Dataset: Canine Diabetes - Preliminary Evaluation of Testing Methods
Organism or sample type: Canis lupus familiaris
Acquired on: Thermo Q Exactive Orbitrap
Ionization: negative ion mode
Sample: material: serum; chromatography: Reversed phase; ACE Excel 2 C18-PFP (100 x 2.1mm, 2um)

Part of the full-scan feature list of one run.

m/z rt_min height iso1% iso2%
808.456 0.68 1.8e5 - -
610.629 0.68 1.6e5 - -
569.622 0.68 1.6e5 - -
623.564 0.68 1.5e5 - -
619.548 0.68 1.5e5 - -
594.583 0.68 1.4e5 - -
585.664 0.68 1.4e5 - -
683.517 0.68 1.4e5 - -
555.685 0.68 1.3e5 - -
673.600 0.68 1.3e5 - -
594.672 0.68 1.2e5 - -
644.637 0.68 1.2e5 - -
671.602 0.68 1.1e5 - -
601.597 0.68 1.1e5 - -
612.644 0.68 9.5e4 - -
736.573 0.68 8.2e4 - -
802.459 0.68 4.9e5 - -
518.698 0.68 4.7e5 - -
814.481 0.68 3.6e5 - -
458.697 0.68 3.5e5 - -
812.486 0.68 2.8e5 - -
584.644 0.68 2.4e5 - -
822.513 0.68 2.2e5 - -
663.574 0.68 2.1e5 - -
575.634 0.68 1.9e5 - -
800.462 0.68 1.9e5 - -
609.628 0.68 1.9e5 - -
546.655 0.68 1.8e5 - -
342.779 0.68 1.7e5 - -
667.587 0.68 1.6e5 65 -
507.648 0.68 1.6e5 - -
658.557 0.68 1.5e5 - -
600.603 0.68 1.5e5 - -
684.538 0.68 1.5e5 - -
545.657 0.68 1.4e5 - -
576.612 0.68 1.4e5 - -
736.465 0.68 1.3e5 - -
551.671 0.68 1.3e5 - -
501.634 0.68 1.3e5 - -
704.596 0.68 1.2e5 - -
692.547 0.68 1.2e5 - -
734.467 0.68 1.1e5 - -
674.512 0.68 9.9e4 - -
628.579 0.68 5.8e5 29 74
586.595 0.68 4.2e5 - -
636.613 0.68 4.2e5 - -
806.455 0.68 3.9e5 - -
566.626 0.68 3.8e5 - -
686.540 0.68 3.6e5 - -
508.670 0.68 3.6e5 - -
408.770 0.68 3.5e5 - -
332.751 0.68 3.3e5 - -
746.494 0.68 2.0e5 - -
662.572 0.68 2.0e5 - -
625.562 0.68 1.8e5 - -
633.593 0.68 1.8e5 - -
603.615 0.68 1.7e5 - -
400.738 0.68 1.6e5 - -
517.676 0.68 1.5e5 - -
643.622 0.68 1.5e5 - -
644.552 0.68 1.5e5 - -
541.640 0.68 1.5e5 - -
656.569 0.68 1.4e5 - -
593.586 0.68 1.3e5 - -
661.572 0.68 1.3e5 - -
646.545 0.68 1.1e5 - -
641.581 0.68 1.1e5 - -
624.560 0.68 1.1e5 - -
693.547 0.68 1.1e5 - -
721.529 0.68 9.9e4 - -
751.507 0.68 8.8e4 - -
398.741 0.69 6.2e5 - -
804.454 0.69 5.7e5 - -
638.609 0.69 5.2e5 34 -
574.615 0.69 4.6e5 - -
288.769 0.69 4.2e5 - -
696.569 0.69 3.3e5 33 92
472.674 0.69 2.9e5 - -
580.560 0.69 2.6e5 - -
516.655 0.69 2.5e5 - -
822.422 0.69 2.3e5 - -
654.537 0.69 2.2e5 - -
694.572 0.69 2.1e5 - -
590.588 0.69 2.1e5 - -
599.600 0.69 2.0e5 - -
530.635 0.69 1.9e5 - -
659.555 0.69 1.8e5 - -
690.533 0.69 1.8e5 - -
756.520 0.69 1.7e5 - -
832.446 0.69 1.7e5 - -
687.535 0.69 1.7e5 - -
653.543 0.69 1.7e5 - -
526.683 0.69 1.5e5 - -
592.630 0.69 1.4e5 - -
607.627 0.69 1.3e5 - -
672.601 0.69 1.2e5 - -
637.564 0.69 1.0e5 59 -
536.627 0.69 9.4e4 - -
870.438 0.69 9.2e4 - -
524.645 0.69 8.4e4 - -
352.762 0.69 6.7e5 - -
274.792 0.69 6.1e5 - -
226.816 0.69 6.0e5 - -
172.023 0.69 5.3e5 - -
468.680 0.69 4.9e5 - -
410.721 0.69 4.4e5 - -
584.597 0.69 3.9e5 - -
588.593 0.69 3.9e5 - -
574.568 0.69 3.7e5 - -
412.718 0.69 3.6e5 - -
688.536 0.69 3.3e5 - -
364.788 0.69 3.2e5 - -
536.667 0.69 3.0e5 - -
820.423 0.69 2.7e5 - -
526.638 0.69 2.7e5 - -
604.613 0.69 2.3e5 - -
132.868 0.69 2.1e5 - -
408.725 0.69 2.1e5 - -
657.561 0.69 1.8e5 - -
605.612 0.69 1.7e5 - -
824.422 0.69 1.7e5 - -
521.693 0.69 1.7e5 - -
612.599 0.69 1.6e5 - -
627.579 0.69 1.6e5 - -
744.495 0.69 1.5e5 - -
540.662 0.69 1.5e5 - -
664.566 0.69 1.4e5 - -
604.567 0.69 1.3e5 - -
671.556 0.69 1.3e5 - -
662.526 0.69 1.1e5 - -
704.505 0.69 1.1e5 - -
582.602 0.69 9.6e4 - -
617.615 0.69 9.1e4 - -
572.572 0.69 9.1e4 - -
230.811 0.69 8.3e4 - -
216.833 0.69 8.2e4 - -
470.677 0.69 5.4e5 - -
362.791 0.69 4.6e5 - -
350.765 0.69 4.0e5 - -
578.563 0.69 3.8e5 - -
480.706 0.69 3.8e5 - -
596.624 0.69 3.4e5 - -
528.636 0.69 3.3e5 - -
594.627 0.69 3.1e5 - -
476.712 0.69 2.5e5 - -
298.798 0.69 2.0e5 - -
818.422 0.69 2.0e5 - -
637.610 0.69 1.9e5 - -
830.462 0.69 1.7e5 - -
534.670 0.69 1.6e5 - -
608.635 0.69 1.5e5 - -
482.703 0.69 1.5e5 - -
468.726 0.69 1.5e5 - -
670.559 0.69 1.4e5 - -
654.582 0.69 1.2e5 - -
544.656 0.69 1.1e5 - -
712.541 0.69 9.9e4 - -
302.835 0.70 5.8e5 - -
354.759 0.70 5.0e5 - -
598.619 0.70 2.8e5 - -
306.830 0.70 2.4e5 - -
430.778 0.70 2.4e5 - -
466.683 0.70 2.3e5 - -
604.655 0.70 2.2e5 - -
606.652 0.70 2.1e5 - -
372.820 0.70 1.9e5 - -
418.753 0.70 1.8e5 - -
134.865 0.70 1.7e5 - -
356.757 0.70 1.6e5 - -
414.715 0.70 1.5e5 - -
219.877 0.70 1.4e5 - -
199.034 0.70 1.2e5 - -
582.557 0.70 9.7e4 - -
602.658 0.70 8.5e4 - -
146.906 0.70 6.0e5 - -
304.832 0.70 5.4e5 - -
236.845 0.70 5.3e5 - -
234.848 0.70 4.8e5 - -
148.904 0.70 4.7e5 - -
478.709 0.70 4.3e5 - -
420.750 0.70 3.4e5 - -
360.794 0.70 3.4e5 - -
161.994 0.70 2.8e5 - -
538.665 0.70 2.8e5 - -
244.877 0.70 2.7e5 - -
422.747 0.70 2.7e5 - -
246.873 0.70 2.1e5 - -
546.697 0.70 2.0e5 - -
370.823 0.70 2.0e5 - -
488.737 0.70 1.9e5 - -
548.693 0.70 1.8e5 - -
238.842 0.70 1.8e5 - -
314.862 0.70 1.5e5 - -
602.570 0.70 1.3e5 - -
432.776 0.70 1.2e5 - -
164.909 0.70 6.1e5 - -
146.947 0.70 4.7e5 - -
120.928 0.70 2.3e5 - -
236.065 0.70 2.1e5 - -
125.024 0.71 6.4e5 - -
